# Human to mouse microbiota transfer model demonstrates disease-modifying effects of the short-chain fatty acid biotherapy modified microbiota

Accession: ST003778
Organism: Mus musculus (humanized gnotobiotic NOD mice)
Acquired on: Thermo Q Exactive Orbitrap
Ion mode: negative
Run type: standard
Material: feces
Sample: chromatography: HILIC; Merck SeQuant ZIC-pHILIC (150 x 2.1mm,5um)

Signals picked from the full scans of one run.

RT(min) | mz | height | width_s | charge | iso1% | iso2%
18.72 | 310.8480 | 4.6e4 | 26 | - | - | -
18.72 | 362.8385 | 4.4e4 | 40 | - | - | -
18.72 | 566.7271 | 4.4e4 | 19 | - | - | -
18.72 | 592.7277 | 3.7e4 | 10 | - | - | -
18.72 | 268.8615 | 3.7e4 | 38 | - | - | -
18.72 | 277.8613 | 3.4e4 | 17 | - | - | -
18.72 | 527.7316 | 3.0e4 | 16 | - | - | -
18.72 | 242.8901 | 2.9e4 | 13 | - | - | -
18.73 | 374.8046 | 1.5e5 | 19 | - | - | -
18.73 | 472.7724 | 8.0e4 | 15 | - | - | -
18.73 | 158.0095 | 6.1e4 | 27 | - | - | -
18.73 | 460.7691 | 5.0e4 | 16 | - | - | -
18.73 | 388.8088 | 4.8e4 | 23 | - | - | -
18.73 | 136.9401 | 4.6e4 | 27 | - | - | -
18.73 | 292.8578 | 4.1e4 | 21 | - | - | -
18.73 | 387.8150 | 4.1e4 | 13 | - | - | -
18.73 | 270.9253 | 3.8e4 | 11 | - | - | -
18.73 | 568.7327 | 3.6e4 | 19 | - | - | -
18.73 | 467.7595 | 3.5e4 | 18 | - | - | -
18.73 | 506.7467 | 3.2e4 | 11 | - | - | -
18.73 | 490.7743 | 3.2e4 | 9 | - | - | -
18.73 | 557.7398 | 3.0e4 | 8 | - | - | -
18.73 | 458.7734 | 3.0e4 | 18 | - | - | -
18.73 | 256.8524 | 3.0e4 | 18 | - | - | -
18.73 | 616.7047 | 2.9e4 | 11 | - | - | -
18.75 | 136.9526 | 1.6e5 | 35 | - | - | -
18.75 | 88.9880 | 1.6e5 | 17 | - | - | -
18.75 | 134.9160 | 1.5e5 | 33 | - | - | -
18.75 | 120.9378 | 1.0e5 | 34 | - | - | -
18.75 | 314.8766 | 9.2e4 | 20 | - | - | -
18.75 | 544.7352 | 8.0e4 | 26 | - | - | -
18.75 | 196.9239 | 7.8e4 | 15 | - | - | -
18.75 | 98.9640 | 6.5e4 | 12 | - | - | -
18.75 | 576.7570 | 5.3e4 | 14 | - | - | -
18.75 | 436.7792 | 5.2e4 | 24 | - | - | -
18.75 | 508.7685 | 4.9e4 | 33 | - | - | -
18.75 | 262.8687 | 4.8e4 | 31 | - | - | -
18.75 | 560.7100 | 4.6e4 | 24 | - | - | -
18.75 | 312.8620 | 4.0e4 | 32 | - | - | -
18.75 | 549.2953 | 3.8e4 | 11 | - | - | -
18.75 | 412.7618 | 3.7e4 | 21 | - | - | -
18.75 | 778.6239 | 3.3e4 | 6 | - | - | -
18.75 | 434.8258 | 3.0e4 | 12 | - | - | -
18.75 | 296.8464 | 2.9e4 | 18 | - | - | -
18.77 | 360.8190 | 1.3e5 | 28 | - | - | -
18.77 | 494.7580 | 1.2e5 | 16 | 1 | 27 | -
18.77 | 276.8471 | 1.1e5 | 28 | - | - | -
18.77 | 257.8647 | 6.1e4 | 25 | - | - | -
18.77 | 658.6700 | 5.9e4 | 14 | - | - | -
18.77 | 271.8717 | 5.2e4 | 35 | - | - | -
18.77 | 202.9247 | 4.7e4 | 27 | - | - | -
18.77 | 519.7487 | 4.6e4 | 13 | - | - | -
18.77 | 192.9480 | 4.6e4 | 15 | - | - | -
18.77 | 505.7516 | 4.6e4 | 13 | - | - | -
18.77 | 232.8841 | 4.2e4 | 25 | - | - | -
18.77 | 308.8631 | 3.9e4 | 7 | - | - | -
18.77 | 256.8913 | 3.8e4 | 5 | - | - | -
18.77 | 451.7887 | 3.8e4 | 14 | - | - | -
18.77 | 252.9146 | 3.6e4 | 11 | - | - | -
18.77 | 630.6813 | 3.3e4 | 11 | - | - | -
18.77 | 329.8302 | 3.0e4 | 10 | - | - | -
18.77 | 598.6947 | 3.0e4 | 15 | - | - | -
18.77 | 730.6340 | 3.0e4 | 10 | - | - | -
18.78 | 456.8087 | 1.5e5 | 17 | - | - | -
18.78 | 500.7722 | 1.2e5 | 22 | - | - | -
18.78 | 516.7396 | 1.1e5 | 22 | - | - | -
18.78 | 538.7192 | 1.1e5 | 20 | - | - | -
18.78 | 232.8739 | 9.2e4 | 22 | - | - | -
18.78 | 96.9549 | 7.7e4 | 17 | - | - | -
18.78 | 149.0091 | 7.2e4 | 19 | - | - | -
18.78 | 636.6904 | 6.9e4 | 16 | - | - | -
18.78 | 437.7910 | 6.0e4 | 22 | - | - | -
18.78 | 328.8297 | 5.9e4 | 22 | - | - | -
18.78 | 450.7934 | 5.8e4 | 16 | - | - | -
18.78 | 480.7872 | 5.0e4 | 29 | - | - | -
18.78 | 259.8776 | 4.8e4 | 22 | - | - | -
18.78 | 338.8558 | 4.7e4 | 22 | - | - | -
18.78 | 686.6676 | 4.7e4 | 17 | - | - | -
18.78 | 390.8230 | 4.5e4 | 33 | - | - | -
18.78 | 378.8418 | 4.4e4 | 25 | - | - | -
18.78 | 239.8813 | 4.2e4 | 19 | - | - | -
18.78 | 342.8385 | 4.2e4 | 37 | - | - | -
18.78 | 316.8399 | 4.0e4 | 31 | - | - | -
18.78 | 479.7923 | 3.2e4 | 15 | - | - | -
18.80 | 522.7525 | 1.0e5 | 20 | - | - | -
18.80 | 400.8131 | 9.4e4 | 36 | - | - | -
18.80 | 218.9053 | 9.1e4 | 19 | - | - | -
18.80 | 352.8224 | 7.8e4 | 20 | - | - | -
18.80 | 418.7783 | 6.1e4 | 30 | - | - | -
18.80 | 530.7357 | 5.4e4 | 14 | - | - | -
18.80 | 334.8403 | 4.9e4 | 28 | - | - | -
18.80 | 680.6514 | 4.8e4 | 17 | - | - | -
18.80 | 218.8894 | 4.1e4 | 40 | - | - | -
18.80 | 524.7442 | 4.0e4 | 30 | - | - | -
18.80 | 734.6501 | 3.5e4 | 9 | - | - | -
18.80 | 441.7921 | 3.4e4 | 19 | - | - | -
18.80 | 536.7449 | 3.4e4 | 27 | - | - | -
18.80 | 429.8067 | 3.2e4 | 13 | - | - | -
18.80 | 449.7795 | 3.1e4 | 20 | - | - | -
18.80 | 648.6756 | 2.9e4 | 11 | - | - | -
18.80 | 440.7973 | 2.9e4 | 12 | - | - | -
18.81 | 366.8379 | 1.4e5 | 53 | - | - | -
18.81 | 448.7825 | 5.1e4 | 21 | - | - | -
18.81 | 426.8033 | 4.6e4 | 25 | - | - | -
18.81 | 514.7589 | 4.6e4 | 21 | - | - | -
18.81 | 598.7396 | 4.3e4 | 16 | - | - | -
18.81 | 502.7547 | 3.8e4 | 35 | - | - | -
18.81 | 512.7564 | 3.2e4 | 12 | - | - | -
18.81 | 498.7629 | 3.2e4 | 18 | - | - | -
18.81 | 470.7647 | 3.1e4 | 16 | - | - | -
18.83 | 174.9085 | 1.1e5 | 59 | - | - | -
18.83 | 382.8126 | 7.0e4 | 33 | - | - | -
18.83 | 620.7207 | 5.3e4 | 23 | - | - | -
18.83 | 497.7652 | 4.4e4 | 17 | - | - | -
18.83 | 433.8027 | 4.0e4 | 27 | - | - | -
18.83 | 306.8540 | 3.6e4 | 21 | - | - | -
18.83 | 332.8396 | 3.4e4 | 32 | - | - | -
18.83 | 329.8544 | 3.2e4 | 39 | - | - | -
18.83 | 447.7894 | 3.2e4 | 9 | - | - | -
18.84 | 96.9535 | 7.4e4 | 22 | - | - | -
18.84 | 442.7967 | 5.0e4 | 22 | - | - | -
18.84 | 176.9331 | 4.6e4 | 19 | - | - | -
18.84 | 445.7758 | 4.4e4 | 18 | - | - | -
18.84 | 289.8551 | 4.3e4 | 16 | - | - | -
18.84 | 622.7126 | 3.9e4 | 8 | - | - | -
18.84 | 325.8222 | 3.9e4 | 21 | - | - | -
18.84 | 226.8856 | 3.4e4 | 41 | - | - | -
18.84 | 712.6651 | 3.1e4 | 6 | - | - | -
18.86 | 339.8272 | 3.7e4 | 24 | - | - | -
18.88 | 664.6855 | 4.0e4 | 7 | - | - | -
18.88 | 416.7877 | 3.7e4 | 20 | - | - | -
18.88 | 261.8731 | 3.4e4 | 36 | - | - | -
18.88 | 379.8286 | 3.1e4 | 34 | - | - | -
18.89 | 274.8556 | 4.8e4 | 47 | - | - | -
18.89 | 363.8306 | 3.6e4 | 5 | - | - | -
18.91 | 359.8347 | 3.9e4 | 14 | - | - | -
18.91 | 309.8612 | 3.5e4 | 15 | - | - | -
18.92 | 345.8464 | 4.7e4 | 42 | - | - | -
18.94 | 434.7990 | 4.1e4 | 48 | - | - | -
18.94 | 311.8712 | 3.6e4 | 47 | - | - | -
18.96 | 138.9705 | 4.3e4 | 34 | - | - | -
18.97 | 319.8578 | 3.5e4 | 37 | - | - | -
19.00 | 274.8805 | 4.5e4 | 44 | - | - | -
19.02 | 363.8308 | 3.0e4 | 10 | - | - | -
19.07 | 347.8590 | 4.8e4 | 27 | - | - | -
19.08 | 376.8409 | 3.4e4 | 12 | - | - | -
19.08 | 235.1214 | 2.9e4 | 68 | - | - | -
19.12 | 415.8187 | 3.2e4 | 22 | - | - | -
19.13 | 540.7636 | 3.4e4 | 24 | - | - | -
19.15 | 256.8958 | 5.9e4 | 22 | - | - | -
19.15 | 385.8240 | 3.1e4 | 16 | - | - | -
19.16 | 308.8648 | 3.2e4 | 40 | - | - | -
19.18 | 364.8464 | 1.6e5 | 197 | - | - | -
19.18 | 341.8492 | 3.9e4 | 17 | - | - | -
19.18 | 118.9514 | 3.2e4 | 168 | - | - | -
19.18 | 580.7376 | 3.1e4 | 12 | - | - | -
19.18 | 373.8321 | 3.0e4 | 14 | - | - | -
19.21 | 370.8656 | 1.2e5 | 90 | - | - | -
19.23 | 464.8045 | 4.0e4 | 18 | - | - | -
19.23 | 482.8057 | 3.0e4 | 9 | - | - | -
19.23 | 145.9708 | 2.9e4 | 73 | - | - | -
19.26 | 167.9318 | 4.8e4 | 107 | - | - | -
19.26 | 533.7743 | 4.3e4 | 9 | - | - | -
19.26 | 422.8348 | 3.1e4 | 11 | - | - | -
19.28 | 664.7331 | 2.9e4 | 6 | - | - | -
19.29 | 100.9926 | 2.9e4 | 45 | - | - | -
19.29 | 541.7605 | 2.9e4 | 25 | - | - | -
19.31 | 210.9317 | 4.0e4 | 240 | - | - | -
19.34 | 646.7264 | 2.9e4 | 12 | - | - | -
19.34 | 498.7774 | 2.9e4 | 15 | - | - | -
19.36 | 397.8348 | 4.8e4 | 42 | - | - | -
19.36 | 597.3871 | 2.9e4 | 56 | - | - | -
19.37 | 101.9808 | 4.6e4 | 101 | - | - | -
19.37 | 435.8411 | 4.2e4 | 20 | - | - | -
19.39 | 94.9924 | 3.4e4 | 25 | - | - | -
19.39 | 564.7677 | 3.4e4 | 42 | - | - | -
19.39 | 304.8915 | 3.0e4 | 82 | - | - | -
19.41 | 256.8958 | 6.4e4 | 13 | - | - | -
19.41 | 461.8124 | 3.6e4 | 14 | - | - | -
19.42 | 542.7989 | 4.3e4 | 77 | - | - | -
19.44 | 430.8183 | 1.4e5 | 171 | - | - | -
19.44 | 382.8568 | 6.2e4 | 67 | - | - | -
19.44 | 520.7701 | 3.4e4 | 60 | - | - | -
19.47 | 244.9055 | 1.2e5 | 232 | - | - | -
19.47 | 96.9882 | 3.0e4 | 146 | - | - | -
19.49 | 586.7503 | 4.5e4 | 22 | - | - | -
19.49 | 356.9042 | 3.3e4 | 131 | - | - | -
19.52 | 504.7958 | 4.5e4 | 60 | - | - | -
19.52 | 282.8965 | 2.9e4 | 78 | - | - | -
19.55 | 101.0243 | 2.9e4 | 13 | - | - | -
19.55 | 539.7910 | 2.9e4 | 8 | - | - | -
19.57 | 394.8269 | 3.2e4 | 51 | - | - | -
19.57 | 484.8023 | 3.0e4 | 41 | - | - | -
19.58 | 518.7973 | 4.0e4 | 22 | - | - | -
19.58 | 455.8211 | 3.6e4 | 8 | - | - | -
19.60 | 310.8779 | 1.2e5 | 162 | - | - | -
19.60 | 312.9150 | 1.2e5 | 116 | - | - | -
19.60 | 268.9243 | 5.8e4 | 120 | - | - | -
19.60 | 290.8792 | 3.5e4 | 21 | - | - | -
19.60 | 622.7534 | 3.3e4 | 29 | - | - | -
19.61 | 416.8421 | 8.4e4 | 108 | - | - | -
19.66 | 540.7654 | 3.1e4 | 17 | - | - | -
19.68 | 272.9217 | 7.8e4 | 134 | - | - | -
19.68 | 713.4733 | 5.3e4 | 99 | - | - | -
19.68 | 378.8355 | 3.4e4 | 37 | - | - | -
19.70 | 543.7735 | 2.9e4 | 18 | - | - | -
19.71 | 345.8481 | 4.1e4 | 13 | - | - | -
19.73 | 372.8612 | 4.4e4 | 59 | - | - | -
19.73 | 94.9701 | 3.8e4 | 11 | - | - | -
19.73 | 370.8454 | 3.5e4 | 35 | - | - | -
19.73 | 94.9920 | 3.2e4 | 14 | - | - | -
19.73 | 228.9575 | 3.2e4 | 168 | - | - | -
19.74 | 415.8438 | 4.9e4 | 46 | - | - | -
19.74 | 533.7750 | 4.5e4 | 154 | - | - | -
19.74 | 223.9103 | 4.0e4 | 51 | - | - | -
19.74 | 517.8018 | 3.4e4 | 8 | - | - | -
19.74 | 406.8198 | 2.9e4 | 12 | - | - | -
19.76 | 309.8787 | 1.1e5 | 136 | - | - | -
19.76 | 337.8618 | 6.6e4 | 83 | - | - | -
19.76 | 482.8053 | 4.6e4 | 80 | - | - | -
19.76 | 456.8327 | 3.6e4 | 70 | - | - | -
19.76 | 469.7984 | 2.9e4 | 4 | - | - | -
19.77 | 317.8659 | 7.0e4 | 75 | - | - | -
19.77 | 180.9263 | 3.6e4 | 117 | - | - | -
19.77 | 413.8089 | 2.9e4 | 6 | - | - | -
19.79 | 450.8163 | 1.0e5 | 209 | - | - | -
19.79 | 329.8746 | 9.7e4 | 80 | - | - | -
19.79 | 363.8599 | 3.4e4 | 26 | - | - | -
19.79 | 257.8942 | 3.3e4 | 39 | - | - | -
19.81 | 100.9976 | 3.4e4 | 8 | - | - | -
19.81 | 293.8872 | 3.0e4 | 23 | - | - | -
19.81 | 467.8296 | 3.0e4 | 11 | - | - | -
19.82 | 490.3059 | 4.7e4 | 114 | - | - | -
19.82 | 232.9247 | 4.3e4 | 141 | - | - | -
19.84 | 536.7843 | 6.3e4 | 115 | - | - | -
19.84 | 578.7699 | 4.1e4 | 58 | - | - | -
19.84 | 343.8604 | 4.0e4 | 25 | - | - | -
19.84 | 468.8253 | 3.9e4 | 42 | - | - | -
19.84 | 600.7618 | 3.9e4 | 44 | - | - | -
19.84 | 401.8389 | 3.6e4 | 40 | - | - | -
19.85 | 516.3301 | 3.9e4 | 116 | - | - | -
19.87 | 473.8044 | 4.6e4 | 102 | - | - | -
19.87 | 448.8054 | 3.7e4 | 84 | - | - | -
19.87 | 313.8619 | 3.2e4 | 16 | - | - | -
19.87 | 250.8799 | 2.9e4 | 19 | - | - | -
19.89 | 544.7701 | 3.7e4 | 8 | - | - | -
19.89 | 443.8268 | 3.3e4 | 68 | - | - | -
19.90 | 115.0037 | 3.3e4 | 94 | - | - | -
19.90 | 580.7384 | 3.0e4 | 9 | - | - | -
19.92 | 556.7814 | 4.5e4 | 59 | - | - | -
19.92 | 554.7663 | 3.5e4 | 24 | - | - | -
19.94 | 485.8131 | 5.0e4 | 29 | - | - | -
19.94 | 518.7972 | 3.7e4 | 25 | - | - | -
19.94 | 642.7459 | 3.2e4 | 41 | - | - | -
19.95 | 208.9349 | 7.8e4 | 164 | - | - | -
19.95 | 525.7891 | 3.6e4 | 81 | - | - | -
19.95 | 593.7487 | 3.0e4 | 17 | - | - | -
19.97 | 451.8145 | 3.7e4 | 43 | - | - | -
20.00 | 526.7858 | 3.6e4 | 27 | - | - | -
20.00 | 543.7732 | 3.5e4 | 26 | - | - | -
20.02 | 423.8304 | 4.8e4 | 30 | - | - | -
20.02 | 586.7522 | 4.4e4 | 17 | - | - | -
20.02 | 622.7522 | 3.3e4 | 33 | - | - | -
20.02 | 342.8648 | 3.0e4 | 44 | - | - | -
20.03 | 379.8494 | 9.9e4 | 138 | - | - | -
20.03 | 535.7875 | 4.3e4 | 24 | - | - | -
20.03 | 96.9626 | 3.1e4 | 20 | - | - | -
20.05 | 486.7837 | 3.4e4 | 25 | - | - | -
20.05 | 523.7775 | 3.4e4 | 64 | - | - | -
20.06 | 350.8699 | 9.4e4 | 162 | - | - | -
20.06 | 589.7657 | 3.0e4 | 28 | - | - | -
20.08 | 500.8167 | 1.1e5 | 180 | - | - | -
20.08 | 572.7533 | 3.2e4 | 64 | - | - | -
20.08 | 600.7672 | 3.1e4 | 9 | - | - | -
20.08 | 580.7378 | 2.9e4 | 9 | - | - | -
20.10 | 489.3032 | 1.5e5 | 136 | - | - | -
20.10 | 547.7797 | 3.5e4 | 31 | - | - | -
20.10 | 618.7449 | 3.0e4 | 13 | - | - | -
20.11 | 465.8178 | 6.1e4 | 80 | - | - | -
20.11 | 440.8598 | 4.7e4 | 98 | - | - | -
20.11 | 505.7945 | 3.7e4 | 25 | - | - | -
20.11 | 250.8799 | 3.2e4 | 13 | - | - | -
20.13 | 420.8218 | 5.4e4 | 75 | - | - | -
20.13 | 585.7592 | 3.4e4 | 23 | - | - | -
20.14 | 196.0251 | 6.3e4 | 14 | - | - | -
20.14 | 604.7430 | 3.6e4 | 14 | - | - | -
20.14 | 400.8412 | 3.3e4 | 90 | - | - | -
20.14 | 455.7938 | 3.1e4 | 29 | - | - | -
20.14 | 664.7276 | 3.0e4 | 7 | - | - | -
20.16 | 551.7588 | 3.2e4 | 7 | - | - | -
20.18 | 276.8928 | 1.0e5 | 151 | - | - | -
20.18 | 390.8446 | 5.4e4 | 104 | - | - | -
20.18 | 397.8592 | 4.2e4 | 70 | - | - | -
20.18 | 325.8539 | 3.5e4 | 31 | - | - | -
20.18 | 475.8156 | 3.2e4 | 38 | - | - | -
20.19 | 432.8326 | 6.0e4 | 71 | - | - | -
20.19 | 636.7305 | 3.2e4 | 27 | - | - | -
20.19 | 290.8791 | 3.1e4 | 13 | - | - | -
20.21 | 516.7907 | 7.0e4 | 105 | - | - | -
20.21 | 422.8350 | 4.8e4 | 53 | - | - | -
20.21 | 470.7937 | 4.6e4 | 14 | - | - | -
20.21 | 467.8292 | 3.5e4 | 5 | - | - | -
20.21 | 511.7840 | 3.4e4 | 68 | - | - | -
20.21 | 100.9783 | 3.1e4 | 14 | - | - | -
20.22 | 405.8466 | 3.0e4 | 62 | - | - | -
20.24 | 554.7679 | 3.0e4 | 27 | - | - | -
20.24 | 159.0663 | 2.9e4 | 113 | - | - | -
20.26 | 143.0714 | 3.3e4 | 75 | - | - | -
20.26 | 282.8966 | 3.2e4 | 13 | - | - | -
20.27 | 558.7744 | 3.6e4 | 72 | - | - | -
20.29 | 344.8773 | 1.0e5 | 95 | - | - | -
20.29 | 414.8476 | 6.5e4 | 106 | - | - | -
20.29 | 352.8643 | 6.1e4 | 106 | - | - | -
20.30 | 444.8265 | 3.6e4 | 29 | - | - | -
20.32 | 341.8474 | 3.0e4 | 88 | - | - | -
20.37 | 238.9134 | 9.9e4 | 134 | - | - | -
20.37 | 606.7794 | 3.8e4 | 51 | - | - | -
20.38 | 452.8111 | 7.9e4 | 173 | - | - | -
20.38 | 406.8186 | 4.1e4 | 14 | - | - | -
20.38 | 501.7859 | 3.3e4 | 78 | - | - | -
20.38 | 506.8318 | 3.3e4 | 119 | - | - | -
20.40 | 376.8402 | 9.0e4 | 125 | - | - | -
20.40 | 364.8735 | 5.7e4 | 40 | - | - | -
20.40 | 568.7726 | 4.0e4 | 42 | - | - | -
20.40 | 517.8014 | 3.0e4 | 26 | - | - | -
20.42 | 476.7883 | 3.8e4 | 6 | - | - | -
20.42 | 497.8079 | 3.5e4 | 19 | - | - | -
20.42 | 471.8122 | 3.3e4 | 24 | - | - | -
20.45 | 470.8116 | 5.0e4 | 16 | - | - | -
20.45 | 614.7377 | 4.0e4 | 9 | - | - | -
20.45 | 434.8001 | 2.9e4 | 38 | - | - | -
20.46 | 359.8527 | 1.2e5 | 157 | - | - | -
20.46 | 658.7203 | 3.7e4 | 15 | - | - | -
20.46 | 636.7297 | 3.5e4 | 20 | - | - | -
20.46 | 502.7849 | 3.5e4 | 57 | - | - | -
20.48 | 429.8231 | 7.7e4 | 130 | - | - | -
20.48 | 615.7350 | 3.2e4 | 22 | - | - | -
20.48 | 475.8155 | 3.2e4 | 34 | - | - | -
20.48 | 616.7393 | 2.9e4 | 17 | - | - | -
20.50 | 368.8716 | 7.5e4 | 219 | - | - | -
20.50 | 449.8025 | 3.1e4 | 25 | - | - | -
20.51 | 451.8144 | 3.4e4 | 69 | - | - | -
20.53 | 434.8434 | 1.5e5 | 253 | - | - | -
20.53 | 396.8212 | 3.3e4 | 27 | - | - | -
20.53 | 522.7794 | 3.2e4 | 37 | - | - | -
20.53 | 101.0243 | 2.9e4 | 101 | - | - | -
20.54 | 361.8653 | 1.2e5 | 161 | - | - | -
20.54 | 173.9574 | 5.8e4 | 171 | - | - | -
20.54 | 532.7765 | 3.4e4 | 29 | - | - | -
20.54 | 498.7788 | 3.4e4 | 72 | - | - | -
20.56 | 433.8287 | 4.8e4 | 85 | - | - | -
20.56 | 467.8283 | 4.0e4 | 18 | - | - | -
20.56 | 585.7601 | 3.3e4 | 21 | - | - | -
20.56 | 499.7758 | 3.0e4 | 20 | - | - | -
20.59 | 398.8314 | 5.7e4 | 49 | - | - | -
20.59 | 483.8016 | 5.0e4 | 119 | - | - | -
20.59 | 209.0091 | 3.2e4 | 12 | - | - | -
20.59 | 147.0299 | 3.1e4 | 133 | - | - | -
20.62 | 198.9885 | 3.2e4 | 9 | - | - | -
20.62 | 606.7791 | 3.0e4 | 11 | - | - | -
20.64 | 412.8346 | 8.1e4 | 141 | - | - | -
20.64 | 413.8072 | 3.2e4 | 5 | - | - | -
20.64 | 638.7363 | 3.0e4 | 15 | - | - | -
20.66 | 551.7592 | 3.7e4 | 24 | - | - | -
20.67 | 360.8513 | 4.0e4 | 116 | - | - | -
20.67 | 543.7733 | 3.9e4 | 48 | - | - | -
20.69 | 387.8362 | 6.5e4 | 138 | - | - | -
20.69 | 372.8622 | 4.1e4 | 62 | - | - | -
20.69 | 342.8657 | 3.1e4 | 18 | - | - | -
20.70 | 258.9086 | 8.8e4 | 58 | - | - | -
20.70 | 503.7966 | 3.4e4 | 14 | - | - | -
20.70 | 345.8481 | 3.0e4 | 56 | - | - | -
20.72 | 490.7916 | 4.7e4 | 99 | - | - | -
20.74 | 326.8674 | 1.2e5 | 160 | - | - | -
20.74 | 311.8917 | 1.0e5 | 101 | - | - | -
20.74 | 440.8187 | 5.6e4 | 158 | - | - | -
20.74 | 517.8007 | 3.3e4 | 53 | - | - | -
20.74 | 118.9576 | 3.2e4 | 191 | - | - | -
20.75 | 493.8000 | 3.6e4 | 113 | - | - | -
20.75 | 547.7808 | 3.4e4 | 31 | - | - | -
20.75 | 561.7580 | 2.9e4 | 12 | - | - | -
20.77 | 447.8333 | 4.4e4 | 89 | - | - | -
20.77 | 618.7446 | 3.4e4 | 9 | - | - | -
20.78 | 576.7621 | 3.4e4 | 10 | - | - | -
20.80 | 299.8821 | 6.0e4 | 118 | - | - | -
20.80 | 556.7807 | 3.4e4 | 56 | - | - | -
20.80 | 583.7490 | 3.4e4 | 29 | - | - | -
20.80 | 573.7512 | 3.2e4 | 20 | - | - | -
20.80 | 604.7420 | 3.1e4 | 36 | - | - | -
20.80 | 628.7453 | 2.9e4 | 6 | - | - | -
20.82 | 600.7624 | 3.4e4 | 31 | - | - | -
20.82 | 597.7534 | 3.0e4 | 35 | - | - | -
20.83 | 470.8072 | 3.2e4 | 15 | - | - | -
20.85 | 464.8211 | 5.1e4 | 45 | - | - | -
20.85 | 616.7361 | 3.4e4 | 15 | - | - | -
20.86 | 505.7952 | 3.4e4 | 22 | - | - | -
20.88 | 201.1357 | 1.5e5 | 16 | - | - | -
20.90 | 296.8723 | 6.8e4 | 11 | - | - | -
20.90 | 423.8307 | 3.0e4 | 19 | - | - | -
20.94 | 325.8540 | 3.6e4 | 56 | - | - | -
